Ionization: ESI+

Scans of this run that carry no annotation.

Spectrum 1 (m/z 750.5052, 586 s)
179.1203|8,197.1114|8,211.1286|7,254.1258|7,362.3943|8,391.2269|7,395.2449|8,412.3595|8,466.2793|9,474.3195|12,476.8394|9,514.3428|11,701.0651|8,742.9196|11,744.8560|8,746.5461|8,747.0236|14,747.5176|11,747.5524|14,748.1489|10,748.5123|14,750.5111|100

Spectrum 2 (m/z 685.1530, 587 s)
81.0279|42,99.0816|37,166.1292|76,173.0866|48,175.1320|39,195.1411|38,255.1231|38,305.8765|69,313.1988|37,351.2215|55,400.1996|51,586.3670|36,621.4062|44,648.2209|36,649.9584|46,663.5419|50,668.6171|40,681.5258|51,681.7792|74,681.9887|71,682.4467|100,683.5950|44

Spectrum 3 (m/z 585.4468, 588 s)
82.9413|3,117.9569|4,135.0022|4,168.1284|6,230.8738|4,237.1165|4,261.1454|4,268.1191|4,293.0935|4,294.0065|4,310.3077|4,329.9524|4,381.2298|4,421.1592|3,455.9759|4,529.3890|8,558.0345|6,576.4131|4,582.5816|4,582.6277|6,583.4588|4,585.4502|100

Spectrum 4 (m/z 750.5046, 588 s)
101.0928|12,118.0830|7,173.0895|8,223.8136|7,299.8594|8,327.0932|9,540.3655|7,580.2205|7,648.2200|7,665.0424|7,671.7351|8,679.4645|11,684.7654|8,692.4687|7,707.2381|7,708.2196|8,747.1539|9,747.5439|12,748.0493|7,748.5185|12,748.5707|7,750.5090|100

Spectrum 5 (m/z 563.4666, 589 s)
124.1180|9,149.0993|9,153.0530|20,167.1124|11,191.1069|24,192.1081|12,209.1182|53,210.1284|19,237.1126|100,293.1770|45,310.3137|9,319.1479|10,331.1822|9,393.3034|9,403.3253|11,458.3706|10,507.2427|10,507.4008|35,508.4162|32,561.3175|12,561.3959|16,563.4727|41

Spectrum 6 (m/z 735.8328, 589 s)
117.9593|9,133.9896|9,157.1022|9,173.0769|15,178.0810|12,183.1092|11,186.1153|11,201.0160|10,389.2182|11,468.3150|9,491.3229|10,505.3546|12,648.5793|10,656.0592|10,695.9576|10,700.8610|10,730.5548|9,732.1864|9,732.4928|22,733.3986|13,733.5114|38,735.8340|100

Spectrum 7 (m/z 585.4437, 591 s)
97.0544|5,106.0683|10,157.1000|6,165.0518|6,178.9027|5,182.0557|6,209.0805|8,215.1421|5,223.9353|7,241.0998|5,248.9022|6,269.0174|6,270.0156|8,288.1510|7,325.8429|6,433.2567|7,452.0894|5,519.2589|5,539.1494|5,547.0161|5,558.0077|13,585.4489|100

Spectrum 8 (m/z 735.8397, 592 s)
117.0877|18,181.0526|11,212.0965|11,264.1389|13,271.1482|14,273.1891|13,315.8636|12,363.9135|12,378.4544|12,389.2701|11,415.2617|12,419.2689|13,471.8540|11,569.4034|11,676.7678|12,676.8444|11,732.5281|12,733.2404|13,733.5387|29,733.8588|16,734.0131|20,735.8394|100

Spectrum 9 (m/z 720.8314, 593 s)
175.1321|30,196.1366|23,215.0661|19,234.8355|19,267.1828|22,273.1987|21,285.8499|21,302.7099|18,311.2201|23,326.9752|20,327.0887|17,402.2696|25,498.3302|18,599.3977|17,619.5754|22,717.4815|33,717.9805|63,718.2441|42,718.4498|17,718.4830|22,718.9677|23,720.8259|100

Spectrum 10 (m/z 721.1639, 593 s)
94.0740|8,108.0846|8,117.0907|7,214.1397|8,235.1603|14,244.1654|7,247.8281|8,320.8766|8,485.3645|8,552.3373|8,613.6195|9,619.4114|9,661.7876|8,717.4845|15,717.7249|14,717.9683|16,718.5056|19,718.7434|8,718.8130|8,719.5066|21,719.6113|7,721.1620|100

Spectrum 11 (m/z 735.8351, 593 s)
157.1214|11,193.0742|13,209.0837|10,209.8012|11,321.6963|10,345.2283|11,453.3226|10,513.3689|10,596.4339|11,665.1397|13,668.7789|10,680.4532|10,687.1414|10,729.6145|10,732.4911|13,732.8318|14,733.0275|13,733.0864|11,733.5087|21,733.6041|11,734.1725|10,735.8307|100

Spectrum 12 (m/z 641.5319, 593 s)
107.0855|9,118.9904|6,193.1368|7,220.0025|5,226.9606|12,267.1810|6,271.1145|9,291.1838|6,297.1324|10,300.1714|6,310.2693|7,319.8494|6,322.8066|9,350.0036|6,357.1499|8,370.0700|6,479.1969|7,638.4258|10,638.8890|7,639.4366|8,639.7612|7,641.5303|100

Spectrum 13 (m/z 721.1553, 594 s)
79.0638|12,123.0505|10,175.1333|15,243.1600|11,273.1872|20,275.0240|11,291.1531|11,301.1654|10,302.2049|9,447.2717|15,551.2042|10,604.4099|11,639.3621|9,685.4375|9,688.2598|10,690.2964|11,706.7289|11,717.4830|14,717.9926|21,718.8423|16,719.5001|22,721.1617|100

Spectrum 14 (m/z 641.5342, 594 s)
123.1158|6,161.0437|7,198.0813|6,264.0713|7,278.9326|7,284.2595|6,312.9902|6,347.3659|7,377.0915|6,455.3495|6,495.3899|7,517.2673|6,523.3479|7,525.3505|6,541.4000|6,611.0258|6,619.4257|7,638.5705|6,639.4118|6,639.4517|6,639.7362|6,641.5302|100

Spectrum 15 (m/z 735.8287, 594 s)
101.0935|15,101.1043|12,241.1100|10,261.1421|12,272.1860|16,336.0932|10,349.2607|13,424.0537|12,458.7118|11,463.0429|12,563.9236|10,571.3978|11,603.4072|11,706.4395|11,732.3527|15,732.5769|11,732.7482|17,733.5186|13,733.7461|18,733.8588|16,734.1851|29,735.8358|100

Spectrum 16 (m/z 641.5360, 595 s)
132.9837|4,153.0038|6,167.0202|5,178.1117|5,193.1436|5,198.0514|5,215.1454|4,217.1816|4,287.0813|4,310.8104|4,326.2050|4,378.9224|5,379.2420|6,395.1637|4,460.7396|5,543.4958|4,638.4683|11,638.6905|5,638.7599|5,639.3058|8,639.9769|5,641.5366|100

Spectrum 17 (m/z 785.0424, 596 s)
183.0643|30,206.1398|25,241.0712|24,273.1896|25,349.2210|25,415.1621|23,431.7881|23,725.4715|25,728.4966|37,755.2156|25,758.0245|22,775.9940|25,777.2442|27,780.4653|25,781.5421|33,782.0376|34,782.2986|42,782.7709|24,782.8992|30,783.0433|25,783.0881|36,785.0417|100

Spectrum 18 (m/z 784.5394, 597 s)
173.1326|8,179.0775|8,309.1285|9,311.2829|9,331.2093|11,409.7793|9,429.2846|10,497.3168|8,505.3511|8,619.0585|9,743.8423|8,747.5312|10,748.6251|13,771.7600|10,780.1174|9,780.5357|10,781.2801|9,781.5990|8,782.0532|9,782.3015|8,782.8755|19,784.5408|100

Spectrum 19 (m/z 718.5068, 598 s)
99.0783|65,202.0386|46,221.1693|46,243.1568|59,248.1705|72,267.1811|52,311.1247|54,311.2776|59,363.9216|85,380.7514|48,381.1927|70,455.9793|54,458.3182|51,467.3178|58,493.3200|51,495.2554|51,509.3706|70,575.3899|52,715.4760|67,715.8289|83,716.6022|52,718.5173|100

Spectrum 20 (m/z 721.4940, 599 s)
190.9927|15,228.1491|13,233.0708|17,282.1858|13,317.9494|12,325.2222|12,327.1708|12,484.8271|12,547.3769|15,552.3394|13,555.2628|13,663.4644|17,664.5007|12,685.4321|21,710.2452|13,718.2300|15,718.5000|50,718.5410|24,719.0102|49,719.5088|47,719.6088|29,721.4934|100

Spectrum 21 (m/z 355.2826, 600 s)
124.9762|8,175.1495|6,181.0074|5,205.0834|4,209.0791|8,217.1082|5,279.2310|4,285.1057|5,287.1486|4,314.8753|4,338.3385|4,353.1401|4,353.1955|7,353.3155|4,353.3432|4,355.2838|100

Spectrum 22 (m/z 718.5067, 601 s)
101.0971|25,168.1016|32,175.1316|45,219.1594|28,247.1613|23,267.8456|22,291.1236|25,302.2120|23,367.1724|21,425.2029|28,454.2732|23,495.2707|33,551.4868|28,563.3915|25,607.3825|21,663.4466|43,714.8385|28,715.4841|100,716.0230|38,716.1480|68,716.5297|58,716.9661|22

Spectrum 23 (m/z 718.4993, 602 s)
120.9863|10,140.9104|9,173.1306|10,221.0806|9,260.9189|11,379.7452|11,439.2055|11,486.6978|10,495.2626|11,551.3040|16,551.3486|11,589.8869|11,607.3806|10,608.3892|10,663.4506|22,714.7137|10,715.4643|11,715.7233|11,715.8174|19,716.4962|9,716.5365|14,718.5031|100

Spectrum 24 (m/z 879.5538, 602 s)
99.0787|5,175.1215|9,196.1376|5,215.1428|7,217.0747|6,217.1034|100,218.1075|23,582.8918|5,728.4423|4,785.1862|6,822.1885|5,822.2291|6,822.9349|4,823.2537|4,835.7494|5,837.1631|5,857.5676|6,869.5660|5,870.9933|5,877.2385|5,877.5753|5,877.8898|6

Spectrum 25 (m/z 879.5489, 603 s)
163.0742|3,209.0814|4,217.1039|100,218.1077|12,238.1680|4,350.7352|4,471.7913|4,681.7714|4,685.4329|5,697.0357|3,706.1780|4,706.8225|4,712.9370|3,730.4755|5,821.6835|4,822.5599|5,822.8973|5,875.6757|3,875.9108|3,876.1016|4,877.2576|9,877.5956|6

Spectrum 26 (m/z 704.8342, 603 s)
87.0420|69,99.0777|45,100.0859|43,175.1060|42,228.8208|66,254.1664|46,267.1622|46,311.2994|42,349.2664|43,400.2900|54,467.3090|76,496.8241|46,504.3053|39,511.3264|42,583.8851|57,630.3773|50,674.9846|41,700.8130|42,701.2727|78,701.4737|97,702.5141|59,704.8361|100

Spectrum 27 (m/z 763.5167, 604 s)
97.0711|4,101.0706|100,102.0717|4,139.0727|4,223.0904|5,252.0417|4,264.9969|4,511.3958|7,553.3550|4,569.3649|4,676.8207|4,698.4672|4,705.4937|5,706.1414|6,706.4917|19,717.9699|4,743.2413|4,759.8112|4,760.5996|5,761.4341|5,761.5034|11,761.5469|5

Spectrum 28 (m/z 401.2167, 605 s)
115.9623|16,117.9618|10,137.0597|13,149.9805|9,158.9515|10,163.1741|11,190.0703|8,226.0137|8,249.9933|12,262.0488|17,262.1224|10,278.0905|9,325.1477|10,329.0468|9,344.6637|9,352.6769|65,353.1783|12,353.6804|55,354.1800|18,390.6955|9,391.2157|12,399.3037|100

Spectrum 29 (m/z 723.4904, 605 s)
327.0795|2,383.1382|4,439.2029|5,440.2078|2,495.2622|5,551.3227|5,552.3354|3,607.3921|4,663.4528|12,664.4603|5,685.4368|100,686.4390|28,687.4415|7,720.8231|4,721.1602|3,721.4890|4

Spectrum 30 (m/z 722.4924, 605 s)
327.0768|3,383.1381|2,439.2047|5,495.2666|7,496.2675|2,551.3271|6,552.3364|3,607.3915|4,608.3972|2,663.4520|15,664.4496|5,685.3447|2,685.4362|100,686.4434|21,719.0065|4,720.8340|8

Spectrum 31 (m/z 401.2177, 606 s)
76.9323|17,117.9583|13,131.9748|14,154.0191|9,181.0804|11,186.0886|9,205.1234|9,232.9987|10,248.0022|12,255.1141|14,262.0477|24,273.9215|10,278.0807|9,312.9309|11,327.9592|9,329.0735|10,352.6787|33,353.6900|12,354.1737|27,387.0123|13,399.2069|13,399.3077|100

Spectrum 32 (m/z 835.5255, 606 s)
117.1005|6,146.1205|7,148.0457|5,173.0771|100,174.0843|8,204.1582|5,228.2195|4,251.1632|6,380.7440|11,505.5070|5,637.4404|5,669.4222|4,685.4228|6,749.0187|5,784.5228|5,796.6195|6,811.1907|5,833.0805|6,833.1364|5,833.2440|10,833.5543|10,833.8892|6

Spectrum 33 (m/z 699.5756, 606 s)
117.0873|7,247.8300|31,267.1735|15,285.1678|12,342.2209|7,342.7197|7,411.9140|9,442.3205|8,466.3264|12,467.3091|9,496.3274|9,496.8308|7,516.8734|7,641.4468|7,695.9654|8,696.4913|70,696.9959|56,697.4954|31,697.5375|15,697.9536|8,697.9987|10,699.5739|100

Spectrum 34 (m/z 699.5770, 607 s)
166.0976|6,244.1671|8,247.8248|16,253.1225|7,267.1693|8,267.8471|7,331.7290|6,332.7339|9,391.1604|6,438.2795|7,470.2924|8,487.3354|8,496.8336|9,505.3331|11,695.9783|9,696.4867|46,696.9940|46,697.1469|11,697.4953|21,697.5739|14,697.9905|9,699.5760|100

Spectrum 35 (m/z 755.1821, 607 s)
81.0291|13,98.0728|9,218.0980|9,233.1823|13,313.2045|16,373.2216|11,395.7274|9,396.7523|9,402.2649|10,413.2748|15,441.2745|9,465.2962|10,525.8525|10,724.0611|10,725.5024|10,751.5078|17,751.5812|11,751.9828|17,752.5267|28,753.0350|12,753.5321|37,755.1815|100

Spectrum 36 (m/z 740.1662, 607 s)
108.0851|32,117.0909|31,191.0678|19,275.1916|19,302.2069|23,386.2646|22,492.8103|22,493.3429|20,556.8889|21,563.3748|22,567.4232|21,575.9017|22,580.8577|24,612.5068|22,691.4432|24,696.4903|27,736.6794|43,736.9872|22,737.5054|22,738.5075|59,738.5585|68,740.1743|100

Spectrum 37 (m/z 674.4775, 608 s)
173.0782|11,298.8742|9,311.2945|9,359.7016|9,410.2832|11,445.5060|7,464.9672|7,467.8092|10,480.6563|7,503.8358|7,518.3376|9,548.8400|8,609.7504|8,642.4484|8,655.0629|8,671.1602|7,671.3057|8,671.5480|8,672.0034|18,672.4517|20,672.7901|15,674.4736|100

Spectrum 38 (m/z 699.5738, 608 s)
101.0934|8,137.1081|7,195.1155|6,233.1748|10,305.1090|6,368.3404|6,401.8759|6,467.8157|6,485.3601|7,661.9647|6,695.7098|6,695.9631|15,696.2202|12,696.4865|24,696.6940|10,696.9111|6,696.9992|27,697.1136|6,697.4998|7,697.5352|9,697.9865|7,699.5797|100

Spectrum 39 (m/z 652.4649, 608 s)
103.0727|8,148.9332|12,193.1599|8,205.0480|8,224.9145|11,243.1596|9,247.1298|9,261.1252|9,264.2760|9,280.9631|8,292.9942|11,309.9902|9,466.3322|16,527.2966|10,591.3424|12,594.9455|9,633.8931|11,640.4349|14,649.2076|10,649.3790|15,650.4833|19,652.4659|100

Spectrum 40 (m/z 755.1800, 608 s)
99.0745|37,166.9961|22,217.1043|46,247.1006|23,248.0130|23,263.1721|36,432.2730|23,453.7870|23,522.8444|26,587.3334|25,608.4177|23,655.4551|25,669.8463|23,706.1473|31,749.9501|28,751.5201|52,752.4879|37,752.5209|54,752.7517|30,753.2392|23,753.5142|32,755.1745|100

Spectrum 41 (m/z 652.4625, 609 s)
80.9461|7,117.0517|8,178.9897|7,181.0826|11,217.0922|7,270.9662|7,315.0221|7,342.2165|9,373.2704|11,428.4264|7,461.7983|9,527.3644|12,603.0938|7,609.0162|8,610.0204|6,618.2391|7,648.6854|8,649.1137|7,649.4605|15,649.9852|15,650.4535|7,652.4692|100

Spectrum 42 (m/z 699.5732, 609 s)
157.1239|7,186.1229|12,215.1424|10,233.1638|7,273.1760|7,305.8730|12,373.1535|7,380.7464|6,383.2621|8,431.1974|6,451.1068|6,509.2401|9,682.1619|6,695.7200|12,696.2249|10,696.4889|32,696.9913|23,697.1259|7,697.3541|7,697.4887|8,697.7011|9,699.5792|100

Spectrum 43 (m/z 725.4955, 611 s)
81.0305|10,101.0955|10,175.1356|11,261.1268|10,317.8964|12,319.2188|10,331.2296|17,339.7354|11,439.2169|10,449.9612|11,642.1096|11,663.4500|10,665.4395|12,680.4592|13,685.4354|100,686.4442|63,687.4461|17,689.0823|12,721.1670|11,722.4871|16,723.5101|16,725.4918|95

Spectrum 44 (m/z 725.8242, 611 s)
121.0601|6,186.1164|6,197.1471|7,207.0570|7,232.1294|6,233.1750|8,305.8678|7,388.2608|8,418.7892|6,586.1511|6,685.3790|16,685.4390|100,685.5182|7,686.4383|29,687.4570|8,707.1595|7,710.4957|8,718.4555|7,723.1889|8,723.8387|7,724.1780|11,725.8275|93

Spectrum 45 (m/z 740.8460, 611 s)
87.0425|20,108.0857|18,115.0741|27,148.9861|23,202.1173|21,265.1700|29,341.0391|18,369.9001|21,386.7596|20,402.9235|20,493.9832|25,507.2774|24,517.8403|27,571.2404|21,607.4118|20,612.4305|22,677.1270|28,738.5505|29,738.8593|40,739.0651|25,739.1639|26,740.8404|100

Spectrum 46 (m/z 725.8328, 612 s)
101.0926|10,186.1215|12,247.8388|8,291.2131|13,305.1959|11,383.2585|9,465.3403|8,561.3433|10,663.4573|25,664.4633|11,684.9677|9,685.4355|100,686.4442|40,686.7531|10,687.4537|15,722.4946|12,722.5886|9,723.1586|12,723.2872|9,723.5477|12,723.8458|12,725.8330|97

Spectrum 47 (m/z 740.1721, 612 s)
176.7917|11,209.0645|12,237.2207|10,257.1672|10,305.8760|10,313.1936|10,320.8791|9,331.2227|9,403.0275|9,429.2873|10,549.3649|13,554.8675|10,641.4217|11,695.6468|10,713.0201|9,735.6340|14,736.5328|11,737.0814|14,737.3712|21,737.5927|9,738.5215|15,740.1786|100

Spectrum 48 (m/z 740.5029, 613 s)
99.0830|7,117.0899|9,157.1247|8,161.1194|8,164.0627|9,206.1392|8,215.1495|7,359.2362|8,360.2467|8,398.9687|9,425.2372|8,489.3271|7,645.9100|8,650.0189|8,677.8438|9,699.0527|8,720.4836|8,737.5018|17,737.7692|8,738.0197|7,738.5630|11,740.5039|100

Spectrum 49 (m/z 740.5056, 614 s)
83.0609|7,122.9397|8,157.1024|5,214.1428|9,247.8259|7,251.1266|7,293.1777|5,360.7200|6,363.9076|5,379.2041|6,418.2687|8,541.3618|8,542.3780|6,634.9628|7,696.0513|7,736.7488|9,737.5383|7,737.5871|6,738.4836|9,738.5461|26,738.8419|6,740.5159|100

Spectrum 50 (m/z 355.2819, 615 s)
80.9459|6,109.0245|6,137.0569|4,191.0652|9,242.9875|4,258.9493|4,280.1279|7,299.1277|5,301.9134|5,307.1861|8,309.3301|4,316.9742|4,323.1241|4,332.8718|15,333.8487|7,353.2642|11,353.2991|4,353.3499|18,353.3936|7,355.2821|100

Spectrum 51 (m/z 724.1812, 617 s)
101.0714|18,139.0757|18,254.1233|18,267.1678|31,305.8798|20,369.9121|19,379.2500|20,399.2346|18,416.2426|21,419.3000|23,509.8651|25,570.3695|20,685.4319|100,686.4337|36,720.4869|31,720.6977|27,721.1183|23,721.1695|32,721.5001|47,722.0344|18,722.5165|21,724.1739|23

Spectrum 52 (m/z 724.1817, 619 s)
138.1062|20,157.0742|40,217.0972|24,222.9759|20,233.1772|40,384.9189|22,420.8394|21,438.2810|33,447.2935|24,505.3385|26,511.3315|20,581.5344|22,603.4455|25,685.4280|100,686.4357|43,720.4725|21,720.9785|21,721.4718|34,721.5709|25,722.4701|43,722.5107|38,724.1815|21

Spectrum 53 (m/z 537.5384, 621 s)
109.1033|6,154.0578|5,154.9720|5,198.1086|6,203.0590|6,227.2101|11,255.1277|5,264.2679|5,267.1700|11,281.2859|12,282.2403|5,282.2773|100,283.2805|32,284.2847|5,299.3100|20,318.8135|5,372.0044|5,373.0057|7,406.8721|6,495.2258|6,535.2780|16,537.5383|51

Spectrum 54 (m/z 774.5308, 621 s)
101.0557|8,217.1114|19,265.1797|10,355.0632|9,391.2117|10,532.3328|8,609.3379|11,667.9421|8,717.4551|12,722.0178|8,725.8422|10,733.5375|10,741.4956|9,757.5141|9,770.5004|9,770.6169|13,770.8574|11,771.5400|22,772.0072|8,772.3635|8,772.8597|10,774.5268|100

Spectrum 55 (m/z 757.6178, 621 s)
149.0597|8,217.0969|6,391.2753|7,417.2791|6,429.2570|7,431.2700|6,437.2486|8,458.8004|6,472.9682|8,586.9391|7,609.4371|8,627.3579|7,668.4895|10,715.4722|7,742.1833|7,753.7617|7,754.1028|9,754.8705|9,755.2712|8,755.5001|11,756.0391|10,757.6132|100

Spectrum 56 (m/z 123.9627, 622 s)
83.0591|70,95.0612|38,116.9718|38,123.9630|100

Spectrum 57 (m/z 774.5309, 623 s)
99.0789|12,216.9753|8,217.1089|10,281.8474|9,286.8566|8,317.2122|8,346.2019|12,360.2617|9,365.1965|8,385.2181|8,400.2582|9,525.3701|9,577.4891|9,582.0375|8,628.8947|9,689.9541|8,763.4600|10,770.6259|12,772.0080|9,772.5511|10,772.8570|12,774.5259|100

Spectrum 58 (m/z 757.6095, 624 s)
163.1600|5,165.0912|5,186.1291|9,217.1119|6,267.1800|11,359.2262|6,401.2978|5,475.0139|5,487.8220|6,538.8741|5,555.8757|4,643.9876|5,731.0580|5,753.5654|6,754.1809|4,754.2573|8,754.5296|10,754.8349|6,755.0398|9,755.3850|4,756.0201|7,757.6151|100

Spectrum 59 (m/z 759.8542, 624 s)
186.1189|10,267.1678|12,299.1755|11,306.2030|11,460.3232|8,508.6572|9,516.8626|9,525.3491|8,533.3574|9,709.7376|11,713.9794|13,735.8307|10,746.4370|9,752.2086|11,756.5129|11,756.8564|9,757.3859|10,757.5117|12,757.6179|100,757.7534|16,758.0093|15,759.8532|69

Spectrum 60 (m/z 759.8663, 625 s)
229.1404|7,295.1998|7,298.8851|6,363.2563|8,373.1635|5,383.2661|6,579.5257|5,655.8942|5,710.1299|5,715.9680|5,756.1439|6,756.8076|7,757.1979|5,757.4848|9,757.5689|12,757.6219|100,757.6909|8,757.7595|11,757.8077|9,757.8727|6,758.2005|11,759.8553|36

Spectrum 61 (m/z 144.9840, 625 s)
103.9535|2,121.9653|100,122.9659|2,123.9632|4,131.9611|57,133.9594|2,144.9815|41

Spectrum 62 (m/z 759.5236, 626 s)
117.0927|24,173.0812|17,243.1656|16,260.2041|19,302.7152|18,310.2344|24,441.9667|22,619.4001|21,650.4551|19,691.9603|17,720.1510|17,752.1715|18,756.0126|16,757.1953|17,757.2618|31,757.3428|18,757.5274|85,757.6147|100,757.7933|18,757.8538|30,757.9959|16,759.5315|98

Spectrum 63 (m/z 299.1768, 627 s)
129.9862|100,181.0873|60,231.1236|70,238.8863|77,241.1047|93,251.1499|57,254.1782|73,283.1728|67,297.1817|90
